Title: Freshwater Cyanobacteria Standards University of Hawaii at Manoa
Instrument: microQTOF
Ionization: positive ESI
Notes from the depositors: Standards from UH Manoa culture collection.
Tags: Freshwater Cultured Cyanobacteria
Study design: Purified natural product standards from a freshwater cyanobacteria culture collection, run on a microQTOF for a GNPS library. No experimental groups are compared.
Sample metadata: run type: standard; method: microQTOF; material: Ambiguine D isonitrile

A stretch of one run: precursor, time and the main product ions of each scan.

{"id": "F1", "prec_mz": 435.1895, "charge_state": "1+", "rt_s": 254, "ions": {"227.133": 52, "232.115": 35, "246.130": 39, "250.127": 34, "259.128": 55, "272.137": 35, "287.129": 48, "288.129": 59, "289.137": 48, "301.147": 34, "302.146": 95, "323.151": 38, "371.216": 38, "376.137": 34, "391.163": 36, "399.214": 50, "400.214": 37, "410.189": 41, "417.224": 100, "420.161": 61, "433.242": 35, "435.184": 65}}

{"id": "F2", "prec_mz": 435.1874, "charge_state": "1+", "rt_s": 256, "ions": {"210.094": 28, "219.095": 35, "248.142": 24, "257.120": 26, "258.127": 22, "261.142": 26, "270.036": 33, "273.104": 39, "285.154": 31, "287.124": 48, "289.135": 30, "290.158": 35, "301.161": 33, "315.146": 22, "327.156": 30, "328.119": 81, "329.126": 26, "343.190": 24, "417.226": 44, "420.391": 22, "433.236": 38, "435.188": 100}}

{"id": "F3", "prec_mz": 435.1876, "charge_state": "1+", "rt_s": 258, "ions": {"238.121": 9, "239.137": 9, "250.120": 9, "251.130": 9, "263.134": 10, "264.138": 18, "270.038": 11, "272.139": 17, "273.140": 10, "286.129": 8, "287.156": 11, "300.134": 10, "301.139": 11, "303.154": 9, "314.134": 10, "315.147": 8, "328.116": 43, "329.125": 9, "330.107": 11, "341.170": 11, "355.187": 8, "435.186": 100}}

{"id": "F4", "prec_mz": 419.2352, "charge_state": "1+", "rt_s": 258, "ions": {"193.079": 20, "206.086": 26, "207.101": 20, "220.104": 22, "221.110": 58, "233.111": 35, "235.118": 22, "247.129": 22, "257.116": 21, "259.123": 25, "260.137": 22, "261.136": 27, "274.150": 19, "275.156": 28, "276.134": 23, "287.157": 35, "294.179": 28, "315.147": 21, "318.134": 30, "341.176": 20, "401.227": 100, "402.229": 29}}

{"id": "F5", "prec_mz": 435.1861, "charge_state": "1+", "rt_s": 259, "ions": {"210.099": 11, "220.119": 10, "221.113": 14, "239.133": 19, "245.108": 13, "250.129": 12, "258.069": 15, "264.137": 11, "274.134": 10, "278.122": 19, "285.114": 13, "287.152": 12, "289.140": 12, "300.134": 10, "314.133": 12, "328.113": 38, "329.112": 14, "330.112": 24, "341.167": 13, "398.201": 24, "399.214": 17, "435.189": 100}}

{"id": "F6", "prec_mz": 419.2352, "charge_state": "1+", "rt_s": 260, "ions": {"193.080": 33, "206.086": 23, "207.094": 61, "217.083": 19, "219.102": 17, "221.112": 100, "231.100": 20, "235.123": 38, "246.110": 28, "247.127": 39, "249.100": 18, "250.099": 21, "257.115": 21, "259.127": 51, "261.137": 21, "271.125": 22, "273.140": 32, "287.152": 26, "289.168": 57, "294.149": 20, "329.165": 28, "401.228": 100}}

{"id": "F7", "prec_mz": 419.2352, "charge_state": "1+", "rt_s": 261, "ions": {"193.081": 12, "206.090": 15, "207.095": 28, "221.112": 41, "222.116": 11, "231.098": 16, "233.116": 13, "235.124": 38, "236.093": 11, "245.112": 24, "247.128": 35, "257.110": 11, "261.135": 25, "273.141": 20, "286.142": 13, "287.146": 12, "289.175": 24, "294.155": 12, "302.146": 25, "303.143": 11, "401.226": 100, "402.226": 23}}

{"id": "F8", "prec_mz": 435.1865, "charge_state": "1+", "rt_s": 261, "ions": {"239.134": 15, "240.138": 16, "250.125": 18, "251.128": 14, "257.120": 12, "260.144": 13, "263.138": 15, "264.137": 19, "273.128": 13, "275.135": 12, "286.162": 14, "288.135": 22, "297.110": 12, "301.137": 12, "305.138": 18, "312.120": 12, "313.091": 17, "315.094": 13, "328.113": 64, "371.217": 13, "399.210": 19, "435.188": 100}}

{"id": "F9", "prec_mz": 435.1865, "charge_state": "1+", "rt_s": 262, "ions": {"210.094": 9, "234.088": 12, "239.140": 9, "245.113": 14, "250.121": 16, "258.125": 9, "261.111": 13, "269.002": 9, "270.037": 24, "270.131": 9, "289.141": 11, "290.143": 9, "300.120": 13, "302.141": 8, "313.125": 9, "328.116": 33, "330.114": 23, "348.079": 9, "349.086": 9, "367.169": 9, "399.208": 22, "435.184": 100}}

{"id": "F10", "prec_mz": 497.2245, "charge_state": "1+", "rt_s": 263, "ions": {"222.136": 18, "226.126": 21, "227.133": 100, "228.136": 17, "246.121": 12, "248.143": 21, "249.169": 12, "269.000": 16, "284.135": 12, "294.144": 13, "299.146": 12, "312.184": 19, "325.167": 12, "326.165": 13, "329.141": 12, "343.209": 12, "350.147": 13, "364.148": 15, "371.216": 14, "379.186": 12, "389.179": 14, "404.354": 12}}

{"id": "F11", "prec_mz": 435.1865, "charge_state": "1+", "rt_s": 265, "ions": {"210.100": 11, "234.094": 10, "239.131": 11, "249.120": 15, "250.125": 23, "258.073": 14, "262.124": 11, "263.135": 15, "264.138": 19, "270.039": 21, "279.131": 16, "286.118": 12, "289.141": 16, "294.153": 11, "301.136": 17, "313.090": 18, "328.120": 58, "329.122": 12, "330.116": 15, "371.212": 12, "399.208": 13, "435.188": 100}}

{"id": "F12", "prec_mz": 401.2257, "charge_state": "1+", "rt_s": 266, "ions": {"224.110": 18, "235.097": 17, "236.077": 17, "248.144": 19, "250.129": 20, "257.112": 15, "258.127": 14, "261.116": 21, "263.139": 13, "266.155": 15, "273.134": 17, "276.140": 13, "278.156": 17, "279.128": 32, "294.153": 46, "300.135": 13, "315.160": 20, "318.147": 19, "329.166": 18, "343.182": 22, "386.198": 19, "401.226": 100}}

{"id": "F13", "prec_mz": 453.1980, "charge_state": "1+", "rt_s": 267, "ions": {"206.087": 12, "207.095": 18, "221.110": 25, "231.097": 14, "233.113": 15, "234.095": 11, "235.096": 11, "243.096": 11, "245.111": 24, "257.112": 11, "259.128": 14, "271.117": 11, "272.130": 12, "273.138": 15, "285.136": 11, "287.157": 32, "315.144": 11, "323.135": 12, "328.122": 20, "435.186": 100, "436.189": 26, "437.183": 37}}

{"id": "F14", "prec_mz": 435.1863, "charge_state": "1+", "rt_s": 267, "ions": {"222.126": 8, "226.127": 7, "235.106": 12, "239.133": 8, "249.116": 11, "250.133": 13, "259.119": 7, "264.146": 15, "265.141": 9, "274.131": 8, "289.138": 14, "294.147": 7, "301.140": 8, "328.111": 36, "329.168": 8, "330.112": 11, "330.221": 15, "341.163": 10, "358.222": 23, "371.212": 12, "433.248": 20, "435.186": 100}}

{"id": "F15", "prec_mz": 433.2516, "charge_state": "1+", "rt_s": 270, "ions": {"226.125": 11, "232.112": 12, "234.097": 15, "250.131": 12, "261.121": 14, "263.132": 11, "264.143": 18, "270.038": 25, "277.137": 13, "291.161": 14, "302.147": 11, "313.103": 14, "315.170": 17, "327.153": 14, "328.116": 67, "329.157": 11, "330.224": 49, "331.226": 16, "343.196": 17, "358.221": 65, "359.228": 15, "433.251": 100}}

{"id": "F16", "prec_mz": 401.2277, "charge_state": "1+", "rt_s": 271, "ions": {"210.099": 9, "236.086": 7, "250.124": 10, "251.134": 8, "252.138": 8, "261.112": 11, "262.118": 6, "266.156": 9, "279.128": 17, "289.141": 10, "290.145": 9, "294.152": 37, "305.155": 7, "315.158": 10, "329.174": 15, "333.162": 9, "346.184": 6, "357.196": 7, "373.221": 8, "383.212": 6, "386.204": 9, "401.225": 100}}

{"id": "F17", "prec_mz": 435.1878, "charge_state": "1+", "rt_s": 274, "ions": {"222.099": 6, "239.134": 8, "240.139": 6, "249.120": 10, "250.127": 13, "264.140": 13, "270.040": 6, "275.134": 5, "285.103": 6, "288.141": 4, "289.139": 5, "292.136": 7, "301.140": 5, "302.141": 5, "313.105": 5, "327.151": 6, "328.115": 46, "329.119": 12, "330.113": 9, "371.216": 7, "399.206": 13, "435.187": 100}}

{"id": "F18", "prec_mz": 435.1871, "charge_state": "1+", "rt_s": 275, "ions": {"208.104": 9, "210.094": 13, "232.117": 9, "239.131": 13, "250.129": 10, "251.129": 9, "258.074": 10, "260.134": 9, "264.139": 20, "270.037": 16, "272.033": 10, "274.130": 9, "278.124": 11, "285.090": 8, "286.128": 8, "289.134": 9, "327.164": 9, "328.114": 52, "329.119": 17, "330.107": 8, "399.211": 10, "435.188": 100}}

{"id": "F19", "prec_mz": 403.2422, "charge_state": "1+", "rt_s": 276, "ions": {"234.131": 28, "246.131": 13, "248.140": 23, "252.140": 20, "260.153": 14, "262.129": 18, "265.152": 13, "272.151": 21, "276.141": 12, "277.148": 24, "278.159": 41, "279.161": 20, "280.141": 32, "285.157": 11, "286.170": 10, "290.155": 13, "330.226": 14, "343.200": 15, "358.220": 100, "359.227": 41, "376.232": 64, "377.237": 12}}

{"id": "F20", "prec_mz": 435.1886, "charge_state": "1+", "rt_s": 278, "ions": {"221.112": 13, "250.129": 19, "263.127": 14, "264.144": 20, "270.035": 24, "272.129": 14, "287.137": 17, "292.136": 14, "300.120": 14, "305.144": 17, "314.138": 16, "327.149": 44, "328.118": 39, "357.211": 18, "363.149": 14, "391.214": 40, "399.212": 27, "401.229": 22, "407.210": 40, "408.204": 13, "433.248": 36, "435.185": 100}}

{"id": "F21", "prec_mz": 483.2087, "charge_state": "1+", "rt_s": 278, "ions": {"172.081": 17, "214.127": 42, "226.128": 40, "227.130": 26, "244.140": 80, "292.179": 15, "295.111": 18, "301.143": 13, "302.160": 19, "306.153": 18, "328.152": 100, "329.152": 23, "330.156": 39, "344.209": 27, "356.186": 24, "365.155": 20, "373.223": 21, "408.181": 14, "429.228": 13, "439.230": 16, "447.226": 41, "483.203": 64}}

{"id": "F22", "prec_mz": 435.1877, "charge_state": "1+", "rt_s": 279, "ions": {"208.118": 14, "221.108": 22, "232.108": 17, "245.116": 17, "257.112": 23, "261.150": 16, "264.133": 20, "266.155": 18, "275.142": 24, "279.126": 34, "285.101": 13, "294.159": 35, "315.097": 13, "318.178": 14, "328.112": 31, "328.192": 18, "330.094": 17, "355.283": 22, "385.192": 13, "401.228": 100, "402.231": 35, "435.185": 47}}

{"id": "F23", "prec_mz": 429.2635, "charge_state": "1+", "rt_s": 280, "ions": {"209.119": 6, "219.094": 5, "235.094": 9, "255.100": 5, "260.155": 5, "262.990": 7, "269.124": 5, "273.028": 5, "281.113": 6, "298.132": 5, "299.212": 6, "301.141": 13, "317.144": 9, "332.251": 5, "333.154": 5, "343.228": 4, "361.134": 6, "373.374": 6, "385.230": 4, "426.214": 5, "427.259": 5, "429.263": 100}}

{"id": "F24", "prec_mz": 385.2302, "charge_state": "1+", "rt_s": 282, "ions": {"210.100": 18, "233.120": 10, "234.124": 10, "258.122": 11, "259.126": 12, "261.121": 14, "262.127": 19, "273.124": 14, "274.149": 22, "276.140": 15, "277.142": 10, "284.141": 12, "287.129": 17, "289.149": 17, "290.156": 19, "301.142": 12, "302.147": 22, "303.156": 12, "317.164": 20, "355.181": 15, "357.224": 13, "385.229": 100}}

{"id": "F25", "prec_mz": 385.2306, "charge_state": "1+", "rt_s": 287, "ions": {"210.095": 10, "220.116": 11, "246.125": 8, "248.121": 12, "258.121": 10, "261.128": 11, "262.121": 10, "273.137": 18, "274.144": 10, "276.141": 13, "287.121": 27, "290.153": 9, "302.149": 31, "303.151": 13, "312.163": 7, "315.151": 10, "317.169": 26, "327.161": 12, "342.204": 10, "355.197": 8, "370.204": 9, "385.229": 100}}

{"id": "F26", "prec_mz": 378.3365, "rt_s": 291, "ions": {"208.112": 12, "243.119": 11, "290.141": 12, "295.036": 4, "317.193": 8, "318.967": 13, "337.384": 7, "346.145": 8, "375.311": 12, "376.281": 24, "378.340": 100}}

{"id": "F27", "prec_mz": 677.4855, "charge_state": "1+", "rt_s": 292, "ions": {"186.993": 8, "187.997": 2, "246.130": 2, "267.898": 2, "269.002": 10, "278.194": 6, "302.185": 2, "326.194": 2, "347.279": 2, "351.013": 2, "376.225": 2, "388.854": 3, "433.018": 4, "481.221": 3, "482.494": 3, "594.379": 2, "623.377": 2, "669.429": 2, "674.330": 2, "674.440": 2, "675.403": 3, "677.488": 100}}

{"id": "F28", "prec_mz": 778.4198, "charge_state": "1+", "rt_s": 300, "ions": {"317.168": 7, "326.194": 18, "340.206": 11, "342.222": 10, "357.232": 5, "379.168": 5, "385.231": 100, "386.236": 26, "394.198": 10}}

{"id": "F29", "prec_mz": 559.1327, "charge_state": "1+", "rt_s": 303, "ions": {"208.121": 1, "228.992": 3, "229.085": 2, "251.014": 2, "253.281": 2, "284.049": 2, "289.121": 2, "290.152": 1, "303.039": 2, "318.762": 2, "339.154": 2, "340.170": 2, "344.978": 1, "384.055": 2, "408.118": 2, "410.285": 1, "415.193": 2, "431.309": 2, "476.948": 2, "479.866": 2, "515.121": 1, "559.132": 100}}

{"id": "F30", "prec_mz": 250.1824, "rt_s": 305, "ions": {"183.990": 6, "201.021": 20, "210.982": 5, "215.042": 8, "216.048": 19, "217.043": 7, "218.049": 6, "234.129": 5, "235.993": 100, "236.996": 17, "237.991": 27}}
